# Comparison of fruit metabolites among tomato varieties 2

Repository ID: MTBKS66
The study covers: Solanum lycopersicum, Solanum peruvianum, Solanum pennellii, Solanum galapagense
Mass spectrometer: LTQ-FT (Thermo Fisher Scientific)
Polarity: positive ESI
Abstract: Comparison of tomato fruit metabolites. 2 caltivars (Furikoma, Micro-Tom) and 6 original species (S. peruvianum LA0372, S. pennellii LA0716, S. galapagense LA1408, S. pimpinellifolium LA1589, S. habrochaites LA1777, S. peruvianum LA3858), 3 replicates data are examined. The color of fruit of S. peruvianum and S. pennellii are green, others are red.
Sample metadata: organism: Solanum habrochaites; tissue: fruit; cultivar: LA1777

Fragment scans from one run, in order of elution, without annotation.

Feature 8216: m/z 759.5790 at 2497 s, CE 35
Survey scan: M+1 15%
mz               intensity (%)
373.2389         3
465.2589         65
466.3076         5
478.4865         8
496.4788         5
497.4791         3
502.3923         7
503.4904         4
525.1707         2
535.2724         100
536.4051         7
579.3800         3
689.4471         3

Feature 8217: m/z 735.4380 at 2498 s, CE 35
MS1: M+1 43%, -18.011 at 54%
mz               intensity (%)
246.2688         7
278.1129         25
297.3537         9
300.0478         9
315.3114         18
319.7189         8
337.2353         8
369.3148         13
395.1913         24
396.3275         4
427.4517         18
455.4645         9
471.1328         11
472.8824         8
475.4833         11
485.1201         13
519.4978         16
527.5306         7
535.3409         30
537.2320         6
555.4034         33
563.2721         22
569.2444         12
573.3996         88
577.2785         8
599.1373         13
619.2321         11
635.5473         8
637.1074         19
639.1108         9
645.8679         9
671.0617         6
699.5204         14
711.5282         7
712.1613         17
717.3697         100

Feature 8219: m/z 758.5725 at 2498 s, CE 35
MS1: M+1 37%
mz               intensity (%)
239.0542         8
365.9796         4
437.2258         11
443.2951         13
465.3665         60
466.2325         7
478.2607         9
496.1666         60
502.3805         58
504.2736         13
512.9564         7
520.3861         9
535.2698         100
573.5938         78
575.3775         23
579.2949         9
593.5548         2
598.5377         3
615.3489         6
617.3912         57
624.4979         4
640.3152         11
660.4504         3
689.4109         14
705.5292         7
709.9315         12
711.8296         4
726.3819         3
733.6740         3
740.5753         15

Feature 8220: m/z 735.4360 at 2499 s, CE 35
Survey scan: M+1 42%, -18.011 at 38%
mz               intensity (%)
257.2131         5
267.0499         4
269.2447         2
275.2999         3
291.3236         3
389.3102         4
435.4435         8
445.3608         9
446.9200         4
449.2352         3
455.1171         8
463.2351         8
477.2969         3
495.3633         3
527.6122         5
536.9831         13
537.6064         7
539.6788         5
547.3874         7
555.4059         35
557.5272         5
561.4811         3
573.4432         100
578.5291         4
581.2404         6
608.0683         9
621.3089         6
637.4434         8
645.2949         8
648.4250         5
651.5267         6
681.3593         9
685.4339         8
699.1202         6
716.8571         10
717.4791         20

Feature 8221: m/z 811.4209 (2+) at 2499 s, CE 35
mz               intensity (%)
308.2294         2
439.2363         3
666.4073         15
671.6513         2
680.2372         50
680.9545         18
722.9692         17
728.0722         9
736.7700         100
737.4715         34
788.5650         25
793.6174         10
794.4899         2
802.1025         5
995.3755         4
1065.3938        4
1066.3956        7
1164.4139        9
1165.5046        20
1166.4795        7
1221.5630        4
1222.5640        7
1223.5938        4

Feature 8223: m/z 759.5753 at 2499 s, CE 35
mz               intensity (%)
267.2001         6
420.2609         6
454.1370         5
465.2126         81
466.3388         15
478.2942         13
479.4909         10
481.5873         3
485.0534         5
496.3671         18
497.4236         14
502.2940         13
503.3826         10
515.5637         3
518.1915         4
533.5352         5
535.3817         100
536.3690         17
546.7097         5
547.3254         3
551.0425         4
565.0611         9
574.3461         11
576.6262         6
585.3820         7
597.3834         4
603.4244         3
618.4532         3
661.3459         19
673.4610         6
680.4462         6
689.4901         16
690.3614         3
714.4324         5
715.2559         3
737.9734         3

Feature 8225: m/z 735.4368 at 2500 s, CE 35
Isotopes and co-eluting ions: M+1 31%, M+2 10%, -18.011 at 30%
mz               intensity (%)
227.1944         8
293.2506         5
314.8427         9
336.9900         8
347.0389         5
373.4607         8
401.0851         22
407.1571         8
426.6509         14
427.3314         6
443.7237         5
445.3770         5
455.1173         33
491.1080         10
519.3799         12
525.3643         15
537.2359         15
541.1795         9
555.3760         94
557.1070         7
573.2828         100
576.5235         6
594.6512         16
597.2764         18
599.5965         5
615.3661         13
621.0220         7
653.5386         4
673.1271         7
677.8023         4
681.2731         5
685.9300         11
690.3955         16
691.3200         10
699.3673         27
717.3352         94

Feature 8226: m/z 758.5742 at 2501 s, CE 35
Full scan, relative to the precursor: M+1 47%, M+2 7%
mz               intensity (%)
298.1818         4
310.3355         4
341.1285         4
419.1105         7
432.2936         22
455.5378         15
465.3138         25
478.1414         26
496.4059         45
502.2598         33
520.4920         11
533.8562         22
535.4733         58
543.3463         10
573.5621         100
575.8474         8
604.9009         18
648.6580         9
689.2644         13
711.5250         6
719.9340         18
732.9292         17
740.4359         52

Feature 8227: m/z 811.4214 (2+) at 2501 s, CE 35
mz               intensity (%)
665.7043         2
666.4318         11
679.7882         6
680.4096         42
722.9769         12
728.0753         6
736.9056         100
737.9777         4
788.4871         21
793.6574         7
794.4361         2
802.1807         4
994.4605         4
995.3984         3
1065.6384        4
1066.5142        4
1067.5291        2
1164.6208        8
1165.5374        13
1166.4706        6
1221.4469        2
1222.5188        8
1223.5577        3

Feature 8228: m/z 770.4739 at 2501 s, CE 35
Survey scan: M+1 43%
mz               intensity (%)
271.1168         3
299.1302         3
351.9968         6
387.3672         11
405.0148         6
458.4189         7
475.0576         4
481.4146         3
499.2183         5
504.5538         2
539.7803         7
544.2066         3
555.6514         7
573.8173         5
577.2226         3
594.4311         3
599.6569         3
620.4106         8
629.3958         100
630.7080         4
657.3725         12
658.6380         3
674.2388         8
690.2484         2
691.1216         5
702.4600         5
711.5291         7
715.8527         8
717.4367         3
723.9870         7
734.8620         15
735.8279         7
752.5120         18

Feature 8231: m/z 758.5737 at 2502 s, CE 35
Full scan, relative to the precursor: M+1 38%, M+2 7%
mz               intensity (%)
249.0509         13
257.9561         3
268.0376         15
269.0897         10
340.1935         13
342.0882         9
354.8883         5
402.4478         2
425.7350         15
444.2978         13
446.3273         5
449.2921         10
466.4133         32
478.4567         50
496.1669         29
502.5231         32
534.5199         5
535.5105         41
573.4725         100
575.6990         9
586.2762         8
616.9050         15
617.6171         10
618.7241         5
639.3010         8
660.4667         2
694.3712         7
699.8232         16
716.6116         17
721.6796         17
723.4459         4
739.6494         3
740.4017         11

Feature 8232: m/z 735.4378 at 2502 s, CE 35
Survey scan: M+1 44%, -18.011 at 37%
mz               intensity (%)
273.2652         5
311.3010         7
319.3469         31
323.0305         5
335.3845         9
369.3367         5
390.4040         11
415.1475         12
421.0123         6
425.3319         7
437.3291         6
456.9866         5
473.4921         11
509.4765         6
526.5708         5
543.3900         10
557.0949         11
561.3890         6
573.3578         100
594.4874         16
599.6169         6
614.4564         8
634.8988         12
637.2198         25
639.4185         9
648.7856         6
656.9725         9
659.3261         16
663.4118         20
670.6661         5
674.1014         8
681.4728         19
691.0059         11
699.3703         15
701.6459         7
717.3044         56
